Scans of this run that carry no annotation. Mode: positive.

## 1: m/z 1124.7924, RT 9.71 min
309.2810|100.0%
283.2647|44.2%
310.2843|24.3%
133.0871|9.2%
284.2691|8.9%
307.2655|8.1%
311.2921|4.1%
177.1144|4.0%

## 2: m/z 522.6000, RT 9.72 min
522.5993|100.0%
309.2772|6.3%
270.3170|4.0%
133.0861|2.7%
283.2677|2.6%
85.1025|1.4%

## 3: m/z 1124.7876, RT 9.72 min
309.2806|100.0%
283.2650|42.7%
310.2838|22.7%
133.0867|9.1%
284.2682|9.0%
307.2649|7.1%
177.1143|4.7%
281.2493|4.5%
311.2923|4.2%
1124.7955|4.0%

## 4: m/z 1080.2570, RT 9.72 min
309.2805|100.0%
283.2646|40.4%
310.2839|20.1%
307.2648|13.1%
133.0869|10.9%
281.2498|9.6%
284.2693|8.2%
177.1129|5.3%
311.2916|4.7%
265.2544|4.3%
89.0597|4.3%

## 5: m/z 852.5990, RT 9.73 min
309.2807|100.0%
310.2850|20.9%
283.2646|7.4%
133.0863|6.5%
265.2545|5.5%

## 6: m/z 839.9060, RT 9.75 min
309.2799|100.0%
310.2829|21.7%
283.2646|13.3%
184.0737|7.4%
265.2534|6.4%
133.0869|5.7%

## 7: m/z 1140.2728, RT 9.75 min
309.2798|100.0%
310.2827|24.5%
1140.2723|17.8%
283.2642|15.2%
307.2644|9.1%
1138.7671|9.1%
1137.2871|6.2%
133.0865|6.0%
1137.7913|5.7%
1138.2924|4.6%

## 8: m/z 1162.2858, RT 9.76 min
309.2798|100.0%
310.2827|23.4%
1162.2874|16.2%
283.2640|13.6%
307.2645|7.3%
133.0864|7.0%
1159.3040|6.3%
1160.7832|6.3%
1159.8064|5.5%
1160.3136|4.7%

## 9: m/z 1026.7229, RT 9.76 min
309.2796|100.0%
310.2839|23.0%
307.2642|22.3%
283.2637|16.9%
133.0863|9.2%
1025.1956|6.0%
89.0604|5.6%
1024.6991|5.4%
177.1114|5.1%
1026.7239|4.6%
265.2523|4.5%
308.2663|4.2%

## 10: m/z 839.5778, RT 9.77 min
309.2807|100.0%
310.2839|22.1%
283.2650|14.7%
265.2541|6.1%
133.0867|5.8%
184.0754|5.4%
307.2645|4.5%

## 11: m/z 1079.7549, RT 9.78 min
309.2807|100.0%
283.2645|43.5%
310.2838|23.3%
307.2648|11.9%
281.2492|10.5%
133.0868|9.6%
284.2679|8.8%
177.1133|5.4%
311.2924|4.6%

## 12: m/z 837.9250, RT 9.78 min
309.2802|100.0%
310.2836|21.4%
283.2657|12.6%
133.0863|7.8%
265.2544|6.4%
184.0751|6.2%

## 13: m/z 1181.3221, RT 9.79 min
309.2802|100.0%
310.2836|20.1%
283.2648|14.0%
133.0866|7.8%
307.2651|7.2%
1181.3142|4.2%

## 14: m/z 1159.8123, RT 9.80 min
309.2812|100.0%
310.2846|22.5%
283.2655|8.2%
133.0868|7.5%
307.2648|7.2%

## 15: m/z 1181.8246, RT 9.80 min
309.2809|100.0%
310.2845|22.5%
283.2653|13.0%
133.0871|7.8%
307.2655|6.7%
1180.3064|4.3%
177.1140|4.1%

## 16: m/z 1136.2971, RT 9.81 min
309.2811|100.0%
310.2851|22.0%
307.2653|9.7%
283.2657|8.7%
133.0867|5.5%

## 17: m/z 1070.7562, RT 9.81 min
309.2812|100.0%
283.2657|23.1%
310.2849|21.3%
307.2663|16.8%
133.0867|7.1%
284.2693|5.6%
1069.2297|5.6%
1070.7460|5.0%
308.2695|4.7%
89.0601|4.3%
281.2485|4.2%
177.1137|4.2%

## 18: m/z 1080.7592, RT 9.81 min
309.2812|100.0%
283.2657|42.0%
310.2844|20.3%
281.2502|10.7%
307.2648|10.4%
133.0865|10.1%
284.2688|8.5%
177.1143|5.8%

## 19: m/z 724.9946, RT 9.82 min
87.0443|100.0%
309.2820|33.8%
203.1300|20.3%
117.0918|17.1%
175.1345|10.4%
184.0733|7.5%
310.2807|7.2%
88.0475|6.6%
145.0853|6.5%
475.2947|5.8%
200.1211|5.7%
261.1711|5.7%
417.2486|5.4%
341.2022|4.9%
704.4662|4.8%
233.1760|4.8%
339.3236|4.4%
319.2132|4.2%
73.0275|4.0%

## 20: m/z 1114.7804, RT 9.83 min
309.2806|100.0%
310.2841|21.6%
283.2649|14.1%
307.2656|12.7%
133.0869|5.9%

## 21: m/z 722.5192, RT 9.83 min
87.0444|100.0%
309.2810|32.8%
203.1289|26.0%
117.0927|17.7%
184.0746|13.9%
175.1339|12.4%
578.5223|9.9%
261.1745|9.3%
200.1253|9.2%
233.1730|7.7%
157.1258|6.8%
229.1463|5.8%
341.1990|5.3%
417.2509|5.1%
88.0473|4.8%
283.2646|4.6%
399.2381|4.6%
719.4848|4.5%
475.2976|4.2%

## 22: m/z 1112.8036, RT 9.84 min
309.2812|100.0%
310.2845|21.9%
283.2650|16.2%
307.2658|12.0%
133.0867|6.3%
177.1133|4.0%

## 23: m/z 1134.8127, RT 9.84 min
309.2808|100.0%
310.2844|21.3%
307.2655|10.9%
283.2654|9.3%
133.0871|6.8%

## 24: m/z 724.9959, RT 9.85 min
87.0442|100.0%
309.2801|42.0%
203.1281|25.1%
117.0920|16.7%
175.1310|11.2%
310.2894|10.6%
261.1702|9.6%
341.1991|9.6%
184.0739|9.5%
145.0874|9.2%
707.4473|8.5%
200.1232|8.0%
204.1305|7.8%
704.9688|7.8%
233.1744|7.5%
475.2876|7.4%
704.4703|7.0%
283.2661|6.2%
311.2941|6.2%
89.0591|6.1%
417.2388|5.9%
229.1423|5.8%
99.0823|5.6%
649.4089|5.6%
88.0501|5.5%
705.4780|5.5%
157.1232|5.4%
631.4025|5.1%

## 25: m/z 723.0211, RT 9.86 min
87.0447|100.0%
309.2814|54.3%
184.0750|31.7%
203.1297|23.1%
261.1727|22.8%
310.2816|14.4%
175.1357|14.1%
233.1756|12.9%
145.0876|12.5%
578.5252|10.6%
117.0913|10.3%
157.1249|8.8%
291.2220|8.3%
707.4568|8.2%
719.4970|7.5%
200.1229|7.4%
319.2126|6.9%
339.3280|6.8%
341.1902|6.6%
115.0756|6.1%
650.4103|5.6%
721.4858|5.3%
417.2514|5.3%
229.1444|5.2%
579.5366|5.2%
475.2860|5.2%
649.4185|5.1%
89.0636|5.0%

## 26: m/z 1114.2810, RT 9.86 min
309.2811|100.0%
310.2845|22.8%
283.2659|13.1%
307.2651|13.1%
133.0867|7.0%
265.2557|4.2%

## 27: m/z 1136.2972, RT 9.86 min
309.2807|100.0%
310.2844|20.5%
307.2656|9.9%
283.2657|7.8%
133.0867|6.0%

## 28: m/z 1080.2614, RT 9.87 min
309.2806|100.0%
283.2652|42.4%
310.2845|20.9%
307.2656|11.6%
281.2498|9.7%
133.0872|8.5%
284.2690|7.6%
177.1137|5.7%
89.0598|4.4%
1080.2604|4.1%
311.2922|4.1%

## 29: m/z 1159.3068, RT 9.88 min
309.2806|100.0%
310.2842|21.7%
283.2658|10.0%
307.2653|7.6%
133.0868|6.5%

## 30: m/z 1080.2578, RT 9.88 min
309.2813|100.0%
283.2652|42.1%
310.2838|23.8%
307.2658|13.1%
281.2496|9.9%
133.0871|9.7%
284.2686|7.9%
311.2932|4.5%
177.1137|4.3%

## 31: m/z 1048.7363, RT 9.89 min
309.2812|100.0%
283.2645|22.7%
310.2838|22.6%
307.2652|19.6%
133.0868|9.4%
311.2924|6.7%
1047.2181|5.7%
265.2546|5.5%
284.2694|5.5%
177.1132|5.3%
1046.7021|5.2%
281.2494|5.1%
308.2682|4.9%
89.0606|4.6%
1048.7271|4.3%

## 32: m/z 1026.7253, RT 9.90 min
309.2807|100.0%
310.2843|22.0%
283.2651|21.8%
307.2649|20.7%
133.0863|9.9%
1025.2006|6.2%
1024.6991|5.7%
177.1136|5.2%
265.2554|5.1%
284.2687|5.0%
89.0602|4.7%
281.2486|4.5%
308.2709|4.3%

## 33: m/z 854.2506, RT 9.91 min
309.2809|100.0%
310.2842|24.4%
283.2647|11.8%
133.0870|6.5%
265.2539|5.7%

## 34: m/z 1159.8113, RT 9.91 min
309.2806|100.0%
310.2834|21.6%
283.2650|8.4%
307.2651|7.6%
133.0867|6.2%
1159.8125|4.1%

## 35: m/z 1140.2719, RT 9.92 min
309.2805|100.0%
310.2842|25.2%
1140.2770|17.7%
283.2651|16.0%
307.2649|8.6%
1137.2932|6.2%
133.0870|6.2%
1137.7944|5.5%
1138.2971|4.6%

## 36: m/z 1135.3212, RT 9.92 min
309.2808|100.0%
310.2841|20.4%
307.2653|10.2%
283.2649|9.9%
133.0868|6.5%

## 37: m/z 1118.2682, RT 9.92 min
309.2805|100.0%
310.2840|22.8%
283.2646|19.8%
1118.2615|14.4%
1116.7584|12.3%
307.2657|10.2%
133.0869|6.7%
1115.2814|5.5%
1114.7722|5.4%
1115.7799|4.8%
311.2887|4.0%

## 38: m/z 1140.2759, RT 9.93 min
309.2805|100.0%
310.2838|23.9%
1140.2765|16.0%
283.2651|14.2%
1138.7711|9.4%
307.2652|7.8%
133.0865|6.0%
1137.2964|5.7%
1137.7925|5.5%
1138.3019|4.0%

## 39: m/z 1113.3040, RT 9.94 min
309.2804|100.0%
310.2839|21.2%
283.2650|14.2%
307.2656|12.3%
133.0869|6.1%

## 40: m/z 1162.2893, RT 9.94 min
309.2805|100.0%
310.2838|22.0%
1162.2887|17.8%
283.2648|13.6%
1160.7858|7.2%
133.0866|6.4%
307.2640|5.9%
1159.8092|5.8%
1159.3038|5.4%
1160.3130|4.3%
311.2877|4.2%

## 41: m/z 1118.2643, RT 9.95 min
309.2804|100.0%
310.2836|23.0%
283.2650|17.2%
1118.2616|14.1%
1116.7556|11.0%
307.2649|10.4%
133.0864|6.9%
1115.2778|4.9%
1114.7693|4.8%
1115.7826|4.5%
311.2897|4.2%

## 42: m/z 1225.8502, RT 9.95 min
309.2805|100.0%
310.2837|21.0%
283.2653|10.8%
133.0867|7.2%
307.2648|4.3%
1225.8453|4.2%

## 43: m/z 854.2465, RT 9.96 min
309.2794|100.0%
310.2829|22.5%
283.2643|10.7%
133.0861|6.6%
265.2535|5.6%

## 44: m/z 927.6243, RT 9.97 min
309.2790|100.0%
310.2825|23.5%
283.2635|10.6%
133.0861|7.8%
265.2521|6.2%
311.2863|4.3%
177.1120|4.3%

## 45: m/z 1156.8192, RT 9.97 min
309.2793|100.0%
310.2824|20.8%
283.2634|14.1%
307.2644|8.4%
133.0865|7.2%

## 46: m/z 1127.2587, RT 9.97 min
309.2794|100.0%
283.2635|38.8%
310.2825|23.0%
1127.2644|19.8%
284.2677|8.8%
133.0864|7.4%
307.2631|7.2%
1124.2820|6.4%
1124.7812|5.6%
1125.2848|5.1%

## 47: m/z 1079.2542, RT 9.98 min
309.2793|100.0%
283.2637|42.3%
310.2827|22.1%
307.2639|10.8%
281.2477|8.9%
284.2673|7.9%
133.0860|7.6%
311.2906|4.4%
177.1124|4.3%

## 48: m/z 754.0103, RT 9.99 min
87.0443|100.0%
203.1291|39.6%
184.0727|26.9%
309.2794|24.9%
117.0915|19.9%
283.2635|16.9%
261.1694|12.0%
175.1337|11.8%
200.1246|11.2%
145.0862|10.4%
733.4865|9.6%
310.2806|9.5%
233.1766|8.2%
417.2415|7.6%
399.2406|7.4%
751.5223|6.9%
157.1230|6.8%
88.0462|6.4%
754.0140|6.1%
591.3694|5.6%
99.0801|5.3%
159.1385|5.1%
319.2115|5.1%
475.2853|5.1%
750.4774|4.9%
115.0761|4.8%
258.1661|4.7%
204.1301|4.6%

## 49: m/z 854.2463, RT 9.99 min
309.2796|100.0%
310.2831|22.2%
283.2635|12.0%
133.0865|6.8%
265.2534|6.8%

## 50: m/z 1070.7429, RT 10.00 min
309.2793|100.0%
283.2647|24.4%
310.2826|22.0%
307.2637|17.2%
133.0861|8.8%
1069.2217|5.5%
1070.7358|5.5%
284.2674|5.2%
308.2678|4.3%

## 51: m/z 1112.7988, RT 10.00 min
309.2795|100.0%
310.2827|20.9%
283.2642|15.7%
307.2634|13.6%
133.0862|6.3%

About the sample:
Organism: Leptospira
Acquired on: maXis
Preparation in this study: Leptospira cultures in EMJH or MM extracted from different culture volumes; C18 reversed-phase UHPLC, Bruker maXis Impact, positive-mode LC-MS/MS.
Medium: minimal medium (MM)
Extract: 40 mL culture volume extracted
Method: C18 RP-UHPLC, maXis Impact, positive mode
